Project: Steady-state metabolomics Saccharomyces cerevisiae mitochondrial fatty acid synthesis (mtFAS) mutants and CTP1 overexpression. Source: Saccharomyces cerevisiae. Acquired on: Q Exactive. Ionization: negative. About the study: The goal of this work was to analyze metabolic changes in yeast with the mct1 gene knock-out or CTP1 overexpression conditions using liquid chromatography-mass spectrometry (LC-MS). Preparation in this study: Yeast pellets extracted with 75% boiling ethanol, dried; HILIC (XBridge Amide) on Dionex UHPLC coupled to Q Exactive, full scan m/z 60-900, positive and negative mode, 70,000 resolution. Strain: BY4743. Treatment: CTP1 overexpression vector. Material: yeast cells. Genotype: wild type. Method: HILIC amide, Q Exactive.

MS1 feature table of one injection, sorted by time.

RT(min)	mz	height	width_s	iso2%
5.30	93.010	6.9e6	2	-
5.30	120.021	6.7e6	2	-
5.30	141.021	3.2e6	2	-
5.30	132.021	2.9e6	4	-
5.30	90.010	1.9e7	1	-
5.30	172.063	1.6e7	2	-
5.30	134.036	1.6e7	8	-
5.30	133.052	1.5e7	9	-
5.30	116.026	1.3e7	2	-
5.30	146.036	1.3e7	2	-
5.30	122.036	1.2e7	2	-
5.30	213.090	1.1e7	8	-
5.30	163.063	1.1e7	6	-
5.30	225.090	1.0e7	4	-
5.30	89.015	9.5e6	2	-
5.30	184.063	8.5e6	6	12
5.30	173.047	7.9e6	4	-
5.30	136.052	7.9e6	2	-
5.30	155.037	7.5e6	2	-
5.30	183.068	7.4e6	3	-
5.30	196.063	6.9e6	2	-
5.30	161.047	6.8e6	5	-
5.30	143.037	6.6e6	2	-
5.30	119.025	6.6e6	2	-
5.30	237.089	6.6e6	8	-
5.30	156.057	6.5e6	7	-
5.30	182.047	6.0e6	2	-
5.30	142.041	6.0e6	2	-
5.30	158.047	6.0e6	6	-
5.30	187.063	5.8e6	6	-
5.30	211.074	5.8e6	4	-
5.30	147.032	5.7e6	2	-
5.30	169.052	5.7e6	2	-
5.30	159.031	5.7e6	2	-
5.30	170.047	5.1e6	2	-
5.30	117.021	5.0e6	2	-
5.30	115.030	4.7e6	2	-
5.30	108.021	4.6e6	2	-
5.30	82.041	4.1e6	2	-
5.30	164.047	4.0e6	6	-
5.30	239.105	3.7e6	6	-
5.30	177.078	3.6e6	8	-
5.30	158.036	3.6e6	2	-
5.30	185.047	3.3e6	2	-
5.30	188.094	3.1e6	6	-
5.30	181.052	3.0e6	2	-
5.30	199.074	2.9e6	3	-
5.30	264.100	2.9e6	4	-
5.30	199.063	2.9e6	6	-
5.30	238.085	2.8e6	2	-
5.31	82.030	4.3e6	3	-
5.31	110.036	3.6e6	8	-
5.31	104.026	3.1e6	2	-
5.31	99.020	3.0e6	2	-
5.32	134.042	4.4e6	1	-
5.32	170.024	3.4e6	1	-
5.33	133.041	3.8e6	2	-
5.33	82.041	3.5e6	1	-
5.33	109.041	1.4e7	2	-
5.34	136.892	1.4e7	1	-
5.34	234.956	7.5e6	1	-
5.34	135.895	4.4e6	1	-
5.34	165.019	4.1e6	1	-
5.34	243.135	3.9e6	3	-
5.34	121.030	3.7e6	2	-
5.34	233.973	3.1e6	2	-
5.36	90.010	1.8e7	1	-
5.36	109.041	1.7e7	4	-
5.36	117.021	5.2e6	1	-
5.36	82.030	4.0e6	5	-
5.36	82.041	3.7e6	4	-
5.36	133.041	3.6e6	3	-
5.37	134.895	5.4e6	2	-
5.41	134.895	1.5e7	1	-
5.41	90.010	1.4e7	1	-
5.41	165.019	4.3e6	2	-
5.41	136.892	3.9e6	2	-
5.41	279.039	6.6e6	4	-
5.41	234.956	6.1e6	2	-
5.42	109.041	1.3e7	1	-
5.44	90.010	1.7e7	2	-
5.44	146.036	1.4e7	2	-
5.44	155.037	9.6e6	2	-
5.44	182.047	7.2e6	1	-
5.44	107.025	6.9e6	4	-
5.44	106.045	6.6e6	1	-
5.44	170.047	5.5e6	2	-
5.44	82.030	4.8e6	2	-
5.44	82.041	4.6e6	2	-
5.44	107.038	4.6e6	1	-
5.44	146.056	4.0e6	1	-
5.44	241.084	3.4e6	2	-
5.44	141.021	3.4e6	1	-
5.44	111.020	3.4e6	18	-
5.44	106.046	2.9e6	2	-
5.45	630.362	4.1e6	3	-
5.47	134.895	1.6e7	1	-
5.47	136.892	4.7e6	2	-
5.47	134.036	2.1e7	1	-
5.47	146.036	1.7e7	1	-
5.47	116.026	1.7e7	1	2
5.47	186.079	1.6e7	1	-
5.47	133.052	1.6e7	1	-
5.47	122.036	1.5e7	1	-
5.47	213.090	1.5e7	1	-
5.47	225.090	1.4e7	1	-
5.47	155.037	1.1e7	1	-
5.47	184.063	1.1e7	1	-
5.47	89.015	1.0e7	1	-
5.47	147.031	9.5e6	1	-
5.47	120.021	9.5e6	1	-
5.47	196.063	9.4e6	1	-
5.47	173.047	9.2e6	1	-
5.47	182.047	9.1e6	1	-
5.47	210.079	8.9e6	1	-
5.47	237.089	8.7e6	1	-
5.47	143.037	8.5e6	1	-
5.47	211.074	8.5e6	1	-
5.47	158.047	8.5e6	1	-
5.47	149.047	8.4e6	1	-
5.47	170.047	8.2e6	1	-
5.47	252.100	7.9e6	1	-
5.47	169.052	7.6e6	1	-
5.47	159.031	7.6e6	1	-
5.47	161.047	7.4e6	1	-
5.47	117.021	6.3e6	1	-
5.47	108.021	6.3e6	1	-
5.47	223.074	5.6e6	1	-
5.47	188.058	5.1e6	1	-
5.47	200.058	5.1e6	1	-
5.47	115.031	5.0e6	1	-
5.47	141.021	4.7e6	1	-
5.47	238.085	4.5e6	1	-
5.47	102.010	4.3e6	1	-
5.47	190.074	4.3e6	1	-
5.47	158.036	4.3e6	1	-
5.47	132.021	4.1e6	1	-
5.47	199.074	4.0e6	1	-
5.47	187.074	3.9e6	1	-
5.47	144.044	3.7e6	1	-
5.47	264.100	3.6e6	1	-
5.47	124.016	3.6e6	1	-
5.47	181.052	3.5e6	1	-
5.47	197.058	3.5e6	1	-
5.47	160.063	3.2e6	1	-
5.47	174.042	3.2e6	1	-
5.47	229.084	3.1e6	1	-
5.47	228.089	3.1e6	1	-
5.47	241.084	3.0e6	1	-
5.47	144.021	3.0e6	1	-
5.47	255.100	3.0e6	1	-
5.47	195.068	3.0e6	1	-
5.47	146.047	2.9e6	1	-
5.47	222.079	2.9e6	1	-
5.47	134.060	2.9e6	1	-
5.47	235.074	2.9e6	1	-
5.47	162.079	2.8e6	1	-
5.48	135.051	8.4e6	2	-
5.48	529.290	6.7e6	2	-
5.48	530.283	6.5e6	3	-
5.51	90.010	2.1e7	1	-
5.51	133.052	1.6e7	2	-
5.51	146.036	1.4e7	2	-
5.51	155.037	6.9e6	2	-
5.51	143.037	6.6e6	2	-
5.51	182.047	6.2e6	1	-
5.51	82.030	5.6e6	1	-
5.51	170.047	5.2e6	2	-
5.51	117.021	5.0e6	1	-
5.51	82.041	4.1e6	5	-
5.51	146.056	3.2e6	2	-
5.51	293.052	4.9e6	1	-
5.51	309.026	3.5e6	3	-
5.52	141.021	4.4e6	2	-
5.52	199.074	3.3e6	7	-
5.52	144.021	3.0e6	1	-
5.53	172.063	2.0e7	1	-
5.53	133.052	1.7e7	1	-
5.53	116.026	1.6e7	1	-
5.53	122.036	1.4e7	1	-
5.53	146.036	1.3e7	1	-
5.53	213.090	1.3e7	1	-
5.53	89.015	1.0e7	1	-
5.53	155.037	8.7e6	1	-
5.53	184.063	8.4e6	1	-
5.53	143.037	8.2e6	1	-
5.53	120.021	8.1e6	1	-
5.53	158.047	8.0e6	1	-
5.53	173.047	7.7e6	1	-
5.53	196.063	7.2e6	1	-
5.53	159.031	7.1e6	1	-
5.53	147.032	7.1e6	1	-
5.53	149.047	7.0e6	1	-
5.53	119.025	7.0e6	1	-
5.53	161.047	6.9e6	2	-
5.53	182.047	6.1e6	1	-
5.53	169.052	6.0e6	1	-
5.53	237.089	6.0e6	1	-
5.53	170.047	6.0e6	1	-
5.53	117.021	5.7e6	1	-
5.53	211.074	5.6e6	1	-
5.53	108.021	5.3e6	1	-
5.53	223.074	4.6e6	1	-
5.53	115.031	4.4e6	1	-
5.53	164.047	3.6e6	1	-
5.53	99.020	3.5e6	1	-
5.53	104.026	3.4e6	1	-
5.53	132.021	3.0e6	1	-
5.53	185.047	3.0e6	1	-
5.53	181.052	2.9e6	1	-
5.54	243.062	1.0e7	2	-
5.54	136.029	7.4e6	11	-
5.54	479.297	7.1e6	12	-
5.54	293.052	5.8e6	2	-
5.54	279.039	5.3e6	2	-
5.54	234.957	4.9e6	3	-
5.54	134.895	4.9e6	2	-
5.57	109.041	1.9e7	6	-
5.57	90.010	1.8e7	2	-
5.57	133.052	1.3e7	2	-
5.57	146.036	1.0e7	4	-
5.57	89.015	8.5e6	2	-
5.57	155.037	7.1e6	3	-
5.57	182.047	6.6e6	3	-
5.57	170.047	5.0e6	3	-
5.57	159.031	4.9e6	3	-
5.57	82.030	4.6e6	5	-
5.57	82.041	4.1e6	3	-
5.57	146.056	3.0e6	3	-
5.57	120.021	6.6e6	1	-
5.57	117.021	3.6e6	2	-
5.58	134.895	1.7e7	1	-
5.58	165.019	5.3e6	3	-
5.58	238.085	3.6e6	4	-
5.60	141.021	3.6e6	1	-
5.61	538.315	1.1e7	7	-
5.61	116.929	1.1e7	23	-
5.61	234.957	5.4e6	2	-
5.61	279.039	4.6e6	2	-
5.61	90.010	1.9e7	1	-
5.61	131.041	3.2e6	1	-
5.61	144.044	2.8e6	1	-
5.63	107.038	5.3e6	1	-
5.63	82.030	5.2e6	2	-
5.63	82.041	4.7e6	3	-
5.63	81.046	3.4e6	5	-
5.65	135.027	3.2e6	3	-
5.65	309.026	4.0e6	6	-
5.66	82.030	4.0e6	1	-
5.67	134.895	1.1e7	1	-
5.67	165.019	5.4e6	2	-
5.67	136.892	3.3e6	2	-
5.68	539.319	3.1e6	5	-
5.70	90.010	1.9e7	3	-
5.70	172.063	1.7e7	5	-
5.70	133.052	1.5e7	2	-
5.70	116.026	1.4e7	3	-
5.70	147.068	1.3e7	5	-
5.70	146.036	1.2e7	3	-
5.70	122.036	1.2e7	5	-
5.70	184.063	7.9e6	5	-
5.70	155.037	7.5e6	3	-
5.70	196.063	7.2e6	6	-
5.70	169.052	6.8e6	9	-
5.70	143.037	6.6e6	3	-
5.70	147.032	6.1e6	3	-
5.70	106.045	5.9e6	2	-
5.70	158.047	5.9e6	3	-
5.70	82.030	5.8e6	2	-
5.70	159.031	5.4e6	3	-
5.70	170.047	5.3e6	3	-
5.70	82.041	4.7e6	3	-
5.70	121.041	4.5e6	3	-
5.70	181.052	3.0e6	3	-
5.70	214.074	5.2e6	5	-
5.70	158.036	3.7e6	3	-
5.70	141.021	3.5e6	3	-
5.70	264.100	2.9e6	6	-
5.72	133.052	1.3e7	2	-
5.72	120.021	6.0e6	3	-
5.72	182.047	5.7e6	3	-
5.72	82.041	4.8e6	4	-
5.72	108.021	4.4e6	2	-
5.72	104.026	3.3e6	2	-
5.72	81.046	3.2e6	7	-
5.73	165.019	5.9e6	1	-
5.73	121.030	3.9e6	2	-
5.74	234.957	8.8e6	2	-
5.74	136.892	6.6e6	2	-
5.76	234.957	5.5e6	1	-
5.78	255.233	3.4e6	8	-
5.79	90.010	1.6e7	3	-
5.79	116.026	1.4e7	3	-
5.79	183.068	8.6e6	4	-
5.79	117.021	4.1e6	3	-
5.79	172.052	3.1e6	11	-
5.79	159.068	1.9e7	6	-
5.79	105.046	1.7e7	4	-
5.79	144.057	1.6e7	6	-
5.79	148.052	1.4e7	6	-
5.79	163.063	1.3e7	4	-
5.79	198.079	1.2e7	11	-
5.79	136.052	1.0e7	4	-
5.79	89.015	9.4e6	3	-
5.79	156.057	9.0e6	4	-
5.79	175.063	8.4e6	4	-
5.79	210.079	7.4e6	4	-
5.79	142.041	7.2e6	4	-
5.79	160.052	6.8e6	5	-
5.79	200.094	6.7e6	11	-
5.79	162.068	6.7e6	5	15
5.79	185.083	6.6e6	11	21
5.79	119.025	6.3e6	3	-
5.79	115.031	6.3e6	3	17
5.79	82.030	6.0e6	4	-
5.79	161.084	6.0e6	6	-
5.79	189.078	6.0e6	17	-
5.79	212.094	5.6e6	11	-
5.79	205.073	5.0e6	4	-
5.79	158.073	4.7e6	13	-
5.79	119.062	4.3e6	6	-
5.79	134.073	3.6e6	3	-
5.79	216.089	3.6e6	5	-
5.79	228.089	3.4e6	17	-
5.79	108.057	3.4e6	11	-
5.79	188.058	3.4e6	4	-
5.79	224.094	3.3e6	4	-
5.79	164.047	3.3e6	4	-
5.79	138.068	3.1e6	10	-
5.79	199.063	3.0e6	4	-
5.79	187.063	7.1e6	4	-
5.79	197.083	3.6e6	12	-
5.80	134.895	1.8e7	2	-
5.80	254.116	4.5e6	8	-
5.80	234.957	3.0e6	2	-
5.81	133.052	1.4e7	2	-
5.81	150.068	1.0e7	6	-
5.81	146.073	9.3e6	11	-
5.81	177.078	5.4e6	4	-
5.81	141.021	3.8e6	3	-
5.81	107.038	3.6e6	2	-
5.81	124.052	1.5e7	2	-
5.81	123.057	8.5e6	6	-
5.81	173.083	8.3e6	10	-
5.81	82.030	6.9e6	2	-
5.81	133.041	6.8e6	4	-
5.81	95.025	6.3e6	2	-
5.81	96.057	6.2e6	2	-
5.81	121.041	5.7e6	6	-
5.81	82.041	5.7e6	2	-
5.81	110.036	4.4e6	2	-
5.81	106.045	3.2e6	2	-
5.82	452.279	1.2e7	11	-
5.82	170.073	2.8e6	11	-
5.83	509.300	4.1e6	4	-
5.84	526.315	4.3e6	4	-
5.85	134.895	1.9e7	1	-
5.85	136.892	5.2e6	1	-
5.87	81.046	3.6e6	4	-
5.88	82.030	6.2e6	3	-
5.88	82.041	5.0e6	2	-
5.89	150.068	7.9e6	3	-
5.90	174.067	4.0e6	14	-
5.90	141.021	3.7e6	2	-
5.90	85.004	5.4e6	38	-
5.91	201.078	3.6e6	10	-
5.92	135.057	3.9e6	14	-
5.93	424.247	7.7e6	5	-
5.93	82.041	3.5e6	4	-
5.93	396.216	3.1e6	2	-
5.93	82.030	5.4e6	2	-
5.94	134.895	1.8e7	2	-
5.94	136.892	5.4e6	2	-
5.95	82.030	4.0e6	2	-
5.96	133.053	5.8e6	3	-
5.98	109.041	2.2e7	6	-
5.98	83.025	1.5e7	3	-
5.98	173.072	4.9e6	6	-
5.98	82.030	4.7e6	2	-
5.98	82.041	3.8e6	2	-
6.00	134.895	2.0e7	1	-
6.00	136.892	6.2e6	1	-
6.01	522.284	1.6e7	3	5
6.01	407.220	8.0e6	5	-
6.01	409.236	3.0e6	6	-
6.02	122.036	6.8e6	2	-
6.02	640.347	3.9e6	4	-
6.02	98.025	3.8e6	5	-
6.02	125.036	3.0e6	12	-
6.03	82.030	3.4e6	2	-
6.04	136.892	7.1e6	1	-
6.04	496.269	1.4e7	3	5
6.04	597.305	1.4e7	4	-
6.05	133.051	2.1e7	1	1
6.06	612.316	1.2e7	2	-
6.07	133.051	9.6e6	1	-
6.08	83.025	8.2e6	1	-
6.08	131.037	4.2e6	1	-
6.09	494.253	9.5e6	1	-
6.09	496.269	4.2e6	1	-
